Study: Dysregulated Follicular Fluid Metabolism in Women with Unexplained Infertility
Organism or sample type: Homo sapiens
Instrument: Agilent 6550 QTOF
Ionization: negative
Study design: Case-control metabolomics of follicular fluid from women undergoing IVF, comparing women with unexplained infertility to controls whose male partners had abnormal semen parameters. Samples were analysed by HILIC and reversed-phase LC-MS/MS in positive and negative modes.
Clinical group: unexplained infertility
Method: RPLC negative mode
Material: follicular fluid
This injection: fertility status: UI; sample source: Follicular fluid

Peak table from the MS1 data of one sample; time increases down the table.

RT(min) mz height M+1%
8.61 971.5983 3.1e4 49
8.66 524.2712 1.2e5 25
8.66 612.3226 5.0e4 31
8.66 552.3012 2.8e4 33
8.66 309.1680 1.0e4 20
8.77 452.2724 1.9e5 20
8.77 321.2378 3.7e4 22
8.77 947.5994 1.7e4 45
8.77 465.2763 9.1e3 -
8.84 271.2232 1.3e5 15
8.84 297.2387 7.1e4 20
8.84 345.2379 2.1e4 23
8.84 439.2429 9.3e3 35
8.84 353.1941 7.0e3 21
8.94 537.3239 1.1e4 -
9.00 540.3249 2.6e6 25
9.00 973.6139 1.5e4 48
9.00 365.2635 8.9e3 29
9.06 480.3042 1.8e6 25
9.06 323.2543 7.5e4 21
9.06 436.2776 3.1e4 -
9.11 347.2542 1.0e5 23
9.11 279.2285 7.5e4 18
9.11 595.2820 6.4e4 28
9.11 383.2302 6.7e3 29
9.17 530.2967 1.3e6 26
9.17 619.2826 2.9e5 27
9.17 590.3390 9.8e4 29
9.17 415.3160 4.4e4 24
9.17 303.2282 3.1e4 23
9.17 614.3377 2.2e4 32
9.17 806.4920 1.6e4 46
9.17 910.6428 1.2e4 52
9.22 580.3088 6.3e4 30
9.22 327.2278 2.3e4 24
9.22 462.2939 1.5e4 -
9.22 643.2798 8.0e3 38
9.22 862.4792 7.9e3 48
9.27 566.3408 6.2e5 29
9.27 506.3199 4.2e5 24
9.27 311.1642 1.7e5 17
9.27 255.2285 6.8e4 17
9.27 604.3023 1.4e4 34
9.27 479.3303 8.0e3 -
9.27 321.2167 6.8e3 -
9.33 556.3118 4.8e5 26
9.33 621.2956 4.8e4 30
9.33 391.2797 3.4e4 -
9.33 524.3289 2.2e4 32
9.33 598.2920 1.2e4 28
9.33 349.2682 9.7e3 24
9.33 497.2886 9.3e3 35
9.39 299.2546 8.3e4 18
9.39 554.3379 8.0e4 25
9.39 466.3243 2.9e4 34
9.39 526.3439 2.7e4 27
9.39 516.3136 2.3e4 31
9.39 975.6312 1.8e4 48
9.39 514.3006 1.6e4 30
9.39 461.3216 1.6e4 37
9.39 820.5074 1.3e4 46
9.39 616.3531 1.1e4 36
9.39 392.3088 1.0e4 -
9.39 606.3180 9.7e3 46
9.39 588.2555 8.4e3 31
9.39 435.3062 8.4e3 -
9.43 544.3132 5.6e4 25
9.43 325.2699 5.1e4 20
9.43 494.3193 4.7e4 28
9.43 293.1746 4.0e4 15
9.43 582.3233 3.3e4 32
9.43 592.3537 3.3e4 29
9.43 433.2304 2.1e4 25
9.43 437.3209 2.0e4 29
9.43 483.3621 1.4e4 29
9.43 393.2962 9.4e3 -
9.43 505.3446 6.6e3 -
9.49 325.1801 2.6e5 17
9.49 281.2443 9.7e4 17
9.49 552.3599 3.0e4 31
9.49 597.2968 2.7e4 -
9.49 492.3402 2.3e4 35
9.49 447.3064 9.7e3 40
9.49 329.2431 9.5e3 -
9.49 417.2968 8.6e3 31
9.49 645.2958 8.3e3 36
9.49 337.2005 8.3e3 -
9.55 457.2302 1.4e4 28
9.59 449.3217 1.0e4 -
9.59 327.2846 7.4e3 -
9.65 464.3098 3.7e4 -
9.65 848.5386 1.9e4 52
9.65 834.5227 7.2e3 47
9.71 568.3565 2.3e6 27
9.71 508.3359 1.4e6 26
9.71 439.3370 2.2e4 31
9.71 419.3117 2.0e4 29
9.71 451.3371 1.2e4 30
9.71 331.2593 9.1e3 28
9.76 558.3276 1.8e6 28
9.76 463.3373 5.9e4 37
9.76 489.3525 4.7e4 33
9.76 636.3420 1.3e4 34
9.76 890.5118 9.5e3 54
9.76 620.3239 8.7e3 -
9.76 394.3264 8.4e3 -
9.82 594.3711 7.8e4 30
9.82 283.2598 6.7e4 18
9.82 584.3418 6.2e4 33
9.82 534.3507 4.2e4 -
9.82 443.3118 1.9e4 31
9.82 626.3130 1.6e4 35
9.82 862.5536 1.1e4 50
9.82 453.3521 1.0e4 28
9.82 485.3772 8.2e3 28
9.82 409.2297 8.1e3 -
9.88 465.3520 6.4e4 29
9.88 439.3729 3.4e4 30
9.88 421.3274 3.0e4 26
9.88 616.2843 1.7e4 27
9.88 475.3479 1.4e4 27
9.88 479.2797 1.3e4 -
9.88 536.3920 8.8e3 -
9.88 553.4030 7.6e3 -
9.88 407.3465 7.3e3 -
9.92 339.1954 1.5e5 19
9.92 467.3688 1.2e5 27
9.92 357.2749 3.1e4 25
9.92 411.3430 1.5e4 26
9.92 968.6846 1.1e4 60
9.92 975.4877 8.0e3 62
9.92 463.2203 7.8e3 31
9.92 961.4721 6.6e3 51
9.98 671.2615 1.3e6 35
9.98 445.3278 2.5e5 28
9.98 681.2898 2.3e5 34
9.98 537.4103 1.7e5 31
9.98 511.3931 2.9e4 29
9.98 423.3414 2.3e4 28
9.98 433.3293 1.9e4 30
9.98 513.4085 1.1e4 32
9.98 444.0982 7.4e3 -
9.98 446.0964 7.4e3 -
9.98 353.3010 7.0e3 -
10.03 539.4262 3.5e5 34
10.03 447.3429 1.4e5 26
10.03 491.3683 8.4e4 34
10.03 441.3890 6.7e4 28
10.03 425.3582 5.0e4 25
10.03 409.3626 3.1e4 28
10.03 435.3420 2.9e4 29
10.03 477.3628 2.5e4 28
10.03 535.3916 2.5e4 -
10.03 471.3403 1.6e4 30
10.03 565.3293 1.6e4 -
10.03 533.3781 1.5e4 -
10.03 391.2201 1.2e4 23
10.03 554.3737 1.2e4 -
10.03 572.3454 1.2e4 -
10.03 582.3701 1.1e4 41
10.03 599.3118 1.1e4 30
10.03 427.3715 9.6e3 -
10.03 427.3168 7.8e3 -
10.03 522.3503 7.6e3 -
10.03 321.2074 7.2e3 -
10.03 481.3821 6.7e3 -
10.03 457.3371 6.4e3 -
10.07 517.3839 1.1e5 32
10.07 449.3578 1.0e5 26
10.07 397.3632 3.3e4 24
10.07 421.3616 1.9e4 36
10.07 437.3562 1.6e4 29
10.07 653.2934 1.5e4 39
10.07 515.3672 1.5e4 36
10.07 561.4075 1.2e4 -
10.07 459.3421 8.9e3 -
10.07 555.3734 7.3e3 -
10.07 341.2644 7.2e3 -
10.14 493.3840 1.2e5 30
10.14 519.3992 1.1e5 32
10.14 586.3542 2.2e4 34
10.14 563.4203 1.5e4 40
10.14 461.3556 1.0e4 -
10.14 583.2494 6.7e3 -
10.18 473.3579 1.2e5 28
10.18 495.3991 9.5e4 29
10.18 612.3730 7.2e4 33
10.18 411.3789 6.6e4 27
10.18 622.4020 6.4e4 36
10.18 635.2837 4.7e4 33
10.18 475.3718 4.3e4 27
10.18 565.4403 4.3e4 37
10.18 562.3816 3.3e4 -
10.18 451.3728 3.2e4 30
10.18 423.3776 2.6e4 28
10.18 596.3854 2.5e4 31
10.18 607.4494 1.4e4 -
10.18 164.8327 1.2e4 -
10.18 611.4786 1.1e4 43
10.18 407.2900 9.1e3 -
